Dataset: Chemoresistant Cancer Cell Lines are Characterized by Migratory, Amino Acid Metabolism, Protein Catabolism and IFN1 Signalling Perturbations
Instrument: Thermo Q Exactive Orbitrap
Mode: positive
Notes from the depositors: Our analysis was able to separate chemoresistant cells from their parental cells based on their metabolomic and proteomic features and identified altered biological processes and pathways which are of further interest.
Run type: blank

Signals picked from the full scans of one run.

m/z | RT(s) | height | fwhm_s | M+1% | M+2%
146.9896 | 1073 | 2.1e6 | 51 | - | -
144.9276 | 1078 | 3.8e6 | 19 | - | -
121.9582 | 1080 | 1.4e6 | 53 | - | -
471.3749 | 1081 | 2.6e6 | 211 | - | -
340.2593 | 1085 | 8.9e7 | 241 | 42 | -
453.3436 | 1085 | 4.5e7 | 240 | - | -
470.3702 | 1085 | 8.6e6 | 233 | - | -
144.9977 | 1085 | 2.6e6 | 19 | - | -
94.9296 | 1085 | 1.9e6 | 5 | - | -
144.9602 | 1087 | 1.7e6 | 6 | - | -
454.3468 | 1094 | 1.2e7 | 239 | - | -
146.9852 | 1095 | 2.6e6 | 51 | - | -
680.5140 | 1099 | 4.1e6 | 223 | - | -
96.9278 | 1099 | 2.0e6 | 8 | - | -
160.9015 | 1101 | 8.0e6 | 78 | - | -
144.9621 | 1102 | 2.6e6 | 9 | - | -
144.9940 | 1104 | 2.7e6 | 9 | - | -
144.9727 | 1105 | 2.5e6 | 89 | - | -
96.9279 | 1110 | 4.1e6 | 11 | - | -
234.8398 | 1113 | 2.2e6 | 32 | - | -
94.9298 | 1113 | 2.6e7 | 53 | - | -
438.7883 | 1113 | 4.0e6 | 41 | - | -
640.6991 | 1114 | 2.2e6 | 30 | - | -
144.9629 | 1114 | 1.8e6 | 10 | - | -
145.0049 | 1114 | 1.6e6 | 8 | - | -
276.8314 | 1115 | 7.5e6 | 40 | - | -
314.7872 | 1115 | 6.2e6 | 36 | - | -
411.1889 | 1115 | 1.8e6 | 72 | - | -
478.7426 | 1115 | 1.6e6 | 30 | - | -
238.8755 | 1115 | 1.5e6 | 40 | - | -
376.7876 | 1116 | 6.2e6 | 37 | - | -
338.8318 | 1117 | 5.6e6 | 39 | - | -
738.6568 | 1117 | 1.8e6 | 30 | - | -
340.8294 | 1117 | 1.8e6 | 33 | - | -
176.8753 | 1119 | 6.8e7 | 45 | 2 | 23
538.7450 | 1119 | 2.9e6 | 30 | - | -
316.7852 | 1119 | 2.3e6 | 33 | - | -
232.8417 | 1120 | 6.1e6 | 37 | - | -
638.7006 | 1120 | 3.5e6 | 34 | - | -
476.7443 | 1120 | 3.4e6 | 31 | - | -
378.7857 | 1120 | 2.5e6 | 33 | - | -
440.7866 | 1120 | 1.9e6 | 31 | - | -
370.7533 | 1120 | 1.8e6 | 33 | - | -
360.2385 | 1120 | 1.7e6 | 50 | 31 | -
676.6556 | 1121 | 1.4e6 | 31 | - | -
359.2372 | 1122 | 8.0e6 | 70 | 49 | -
145.0015 | 1122 | 1.8e6 | 6 | - | -
252.0479 | 1122 | 1.4e6 | 55 | - | -
250.0509 | 1123 | 1.3e7 | 74 | - | -
491.2996 | 1123 | 8.6e6 | 55 | 30 | -
717.4668 | 1123 | 3.7e6 | 67 | - | -
265.1311 | 1123 | 3.6e6 | 49 | 17 | -
216.8678 | 1123 | 2.0e6 | 67 | - | -
540.7439 | 1123 | 1.5e6 | 36 | - | -
96.9279 | 1123 | 4.2e6 | 15 | - | -
138.9195 | 1123 | 3.5e6 | 51 | - | -
145.0049 | 1123 | 2.2e6 | 5 | - | -
278.8294 | 1124 | 2.2e6 | 42 | - | -
298.8132 | 1124 | 1.9e6 | 51 | - | -
414.7432 | 1124 | 1.6e6 | 29 | - | -
718.4701 | 1126 | 1.7e6 | 58 | - | -
144.9601 | 1127 | 1.8e6 | 6 | - | -
144.9978 | 1143 | 2.4e6 | 9 | - | -
144.9634 | 1144 | 2.8e6 | 9 | - | -
144.9941 | 1146 | 3.2e6 | 135 | - | -
145.0047 | 1146 | 2.1e6 | 6 | - | -
679.5108 | 1147 | 9.6e6 | 234 | - | -
455.3494 | 1148 | 2.3e6 | 200 | - | -
144.9600 | 1150 | 1.6e6 | 13 | - | -
145.0013 | 1151 | 1.8e6 | 18 | - | -
96.9279 | 1156 | 2.0e6 | 8 | - | -
696.5372 | 1161 | 1.5e6 | 207 | - | -
145.0050 | 1176 | 2.3e6 | 11 | - | -
145.0012 | 1185 | 1.7e6 | 12 | - | -
373.2331 | 1186 | 1.1e7 | 315 | - | -
144.9601 | 1187 | 2.1e6 | 7 | - | -
94.9298 | 1192 | 3.0e6 | 8 | - | -
144.9977 | 1192 | 2.1e6 | 7 | - | -
144.9629 | 1196 | 1.5e6 | 6 | - | -
374.2366 | 1197 | 2.1e6 | 312 | - | -
145.0032 | 1197 | 1.6e6 | 8 | - | -
146.9851 | 1198 | 2.0e6 | 26 | - | -
121.9663 | 1202 | 7.3e6 | 311 | - | -
276.7278 | 1205 | 1.9e6 | 119 | - | -
145.0023 | 1207 | 1.7e6 | 9 | - | -
224.1281 | 1212 | 2.6e6 | 250 | - | -
123.9645 | 1213 | 3.2e6 | 300 | - | -
244.8784 | 1214 | 2.3e6 | 81 | - | -
144.9277 | 1214 | 2.0e6 | 31 | - | -
242.8806 | 1214 | 1.9e6 | 73 | - | -
194.1177 | 1214 | 1.8e6 | 232 | - | -
144.9728 | 1217 | 1.7e6 | 23 | - | -
145.1337 | 1222 | 2.1e6 | 21 | 12 | -
144.9867 | 1224 | 4.0e6 | 14 | - | -
146.9852 | 1226 | 1.9e6 | 19 | - | -
144.9727 | 1242 | 1.5e6 | 24 | - | -
128.9536 | 1268 | 6.9e6 | 4 | - | -
351.2503 | 1268 | 5.2e6 | 4 | 47 | -
475.3259 | 1268 | 4.3e6 | 4 | 29 | -
701.4928 | 1268 | 2.1e6 | 4 | 44 | -
144.9277 | 1268 | 1.5e6 | 4 | - | -
146.9851 | 1269 | 1.4e6 | 6 | - | -
164.9816 | 1269 | 1.4e6 | 233 | - | -
162.9846 | 1279 | 2.5e6 | 246 | - | -
141.1136 | 1292 | 1.5e6 | 114 | - | -
121.9581 | 1540 | 3.0e6 | 407 | 2 | -
97.9915 | 1540 | 1.5e6 | 14 | - | -
212.0873 | 1550 | 1.6e6 | 10 | - | -
123.9550 | 1579 | 1.9e6 | 400 | - | -
212.0873 | 1580 | 1.8e6 | 14 | - | -
194.8858 | 1620 | 1.6e6 | 13 | - | -
300.8457 | 1620 | 1.4e6 | 6 | - | -
326.8438 | 1621 | 6.9e6 | 28 | 8 | 16
413.7782 | 1621 | 6.4e6 | 11 | 10 | 66
237.9111 | 1621 | 6.0e6 | 14 | 5 | -
411.7800 | 1621 | 3.6e6 | 10 | 7 | -
210.8990 | 1621 | 2.9e6 | 9 | 5 | 99
171.1129 | 1621 | 2.8e6 | 20 | - | -
502.7114 | 1621 | 2.3e6 | 9 | 16 | 79
221.8974 | 1621 | 2.2e6 | 9 | - | -
187.8829 | 1621 | 2.2e6 | 6 | - | -
209.9149 | 1621 | 1.9e6 | 8 | - | -
189.8812 | 1621 | 1.9e6 | 7 | - | -
234.9189 | 1621 | 1.6e6 | 12 | - | -
211.9132 | 1621 | 1.6e6 | 8 | - | -
417.7748 | 1621 | 1.4e6 | 10 | - | -
130.9666 | 1622 | 1.4e7 | 9 | - | -
132.9648 | 1622 | 7.0e6 | 9 | 4 | -
219.8992 | 1622 | 2.5e6 | 9 | - | -
192.8876 | 1622 | 1.9e6 | 12 | - | -
269.9762 | 1622 | 1.6e6 | 6 | - | -
212.0951 | 1623 | 1.4e8 | 186 | 8 | 4
313.9834 | 1625 | 1.8e6 | 5 | 20 | -
236.9171 | 1625 | 1.4e6 | 13 | - | -
176.9616 | 1626 | 2.3e6 | 7 | - | -
308.0911 | 1627 | 1.4e6 | 8 | - | -
349.2645 | 1627 | 3.4e6 | 19 | 39 | -
327.0081 | 1629 | 1.6e6 | 25 | - | -
149.0234 | 1630 | 1.9e6 | 21 | - | -
288.2533 | 1631 | 1.2e7 | 21 | 17 | -
276.1957 | 1631 | 1.0e7 | 27 | 24 | -
279.1591 | 1631 | 4.7e6 | 17 | 21 | -
163.0755 | 1631 | 1.6e6 | 31 | - | -
158.1540 | 1632 | 3.1e6 | 20 | - | -
260.2220 | 1632 | 2.3e6 | 25 | - | -
278.2118 | 1632 | 1.5e6 | 22 | - | -
340.2593 | 1633 | 3.0e8 | 46 | 41 | -
239.1279 | 1633 | 2.8e6 | 27 | - | -
316.2847 | 1633 | 2.4e6 | 22 | - | -
462.8515 | 1634 | 1.8e6 | 29 | - | -
400.2444 | 1641 | 4.8e6 | 41 | - | -
272.2333 | 1641 | 4.4e6 | 42 | - | -
232.1907 | 1641 | 3.3e6 | 26 | - | -
329.0053 | 1641 | 1.7e6 | 27 | - | -
143.0396 | 1641 | 1.7e6 | 24 | - | -
453.2397 | 1641 | 1.7e6 | 21 | - | -
209.1649 | 1642 | 2.5e6 | 39 | - | -
393.3113 | 1643 | 2.0e6 | 30 | - | -
222.1853 | 1643 | 1.8e6 | 23 | - | -
453.4484 | 1645 | 2.5e6 | 8 | - | -
383.2174 | 1646 | 3.8e6 | 43 | - | -
113.3347 | 1647 | 2.3e6 | 32 | - | -
453.3436 | 1648 | 5.7e8 | 34 | 27 | 4
470.3702 | 1648 | 2.1e8 | 33 | 27 | 4
697.5407 | 1648 | 2.6e7 | 33 | - | -
498.4015 | 1648 | 5.7e6 | 34 | - | -
227.1754 | 1648 | 2.6e8 | 40 | 13 | 1
475.3256 | 1648 | 9.1e6 | 27 | 35 | -
249.2060 | 1648 | 1.5e6 | 21 | - | -
453.4104 | 1649 | 3.8e6 | 25 | - | -
462.3511 | 1649 | 2.7e6 | 36 | - | -
222.1489 | 1649 | 1.6e6 | 19 | - | -
100.1125 | 1649 | 1.5e6 | 39 | - | -
215.1754 | 1649 | 1.5e6 | 29 | - | -
679.5108 | 1650 | 2.2e8 | 34 | 42 | 10
696.5375 | 1650 | 5.9e7 | 32 | - | -
499.4049 | 1650 | 1.8e6 | 26 | - | -
699.5458 | 1650 | 1.5e6 | 27 | - | -
701.4929 | 1651 | 1.6e7 | 24 | 48 | 13
682.5201 | 1651 | 4.2e6 | 33 | - | -
453.2191 | 1651 | 1.8e6 | 13 | - | -
227.1322 | 1651 | 1.4e6 | 11 | - | -
227.2128 | 1653 | 1.5e6 | 18 | - | -
453.8452 | 1654 | 1.2e7 | 41 | - | -
724.5689 | 1654 | 3.5e6 | 27 | 44 | -
227.6771 | 1654 | 2.0e6 | 16 | - | -
461.8571 | 1654 | 1.9e6 | 22 | - | -
340.3026 | 1654 | 1.8e6 | 4 | - | -
679.6314 | 1655 | 1.8e6 | 23 | - | -
698.5438 | 1657 | 6.2e6 | 32 | - | -
351.2503 | 1657 | 5.2e6 | 30 | - | -
340.2167 | 1662 | 2.1e6 | 45 | - | -
113.0710 | 1662 | 1.7e6 | 21 | - | -
340.1909 | 1663 | 1.7e6 | 5 | - | -
227.1382 | 1663 | 1.5e6 | 5 | - | -
453.4677 | 1663 | 1.4e6 | 11 | - | -
351.7516 | 1664 | 2.0e6 | 36 | - | -
340.3024 | 1664 | 1.7e6 | 11 | - | -
331.2535 | 1666 | 1.7e6 | 15 | 50 | -
276.7277 | 1669 | 2.1e6 | 50 | - | -
